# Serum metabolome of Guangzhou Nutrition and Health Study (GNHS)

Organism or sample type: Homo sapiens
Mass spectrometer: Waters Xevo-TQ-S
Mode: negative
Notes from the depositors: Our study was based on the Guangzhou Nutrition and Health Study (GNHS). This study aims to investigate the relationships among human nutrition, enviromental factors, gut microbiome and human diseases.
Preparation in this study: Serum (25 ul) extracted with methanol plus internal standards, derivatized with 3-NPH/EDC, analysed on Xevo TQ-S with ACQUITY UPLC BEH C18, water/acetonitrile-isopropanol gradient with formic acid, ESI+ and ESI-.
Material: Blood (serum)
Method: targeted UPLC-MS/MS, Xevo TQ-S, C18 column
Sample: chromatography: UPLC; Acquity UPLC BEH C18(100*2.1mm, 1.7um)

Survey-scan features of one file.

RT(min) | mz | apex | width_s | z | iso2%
12.74 | 416.100 | 4.5e3 | 2 | - | -
12.75 | 390.300 | 3.5e3 | 2 | - | -
12.83 | 472.300 | 6.4e4 | 4 | - | -
12.83 | 466.300 | 1.3e4 | 2 | - | -
12.88 | 421.300 | 1.2e5 | 3 | - | -
12.91 | 466.300 | 4.3e4 | 4 | - | -
12.97 | 390.300 | 1.7e6 | 3 | - | -
12.99 | 428.300 | 5.1e3 | 3 | - | -
13.04 | 416.100 | 1.6e6 | 3 | - | -
13.13 | 390.300 | 1.0e4 | 2 | - | -
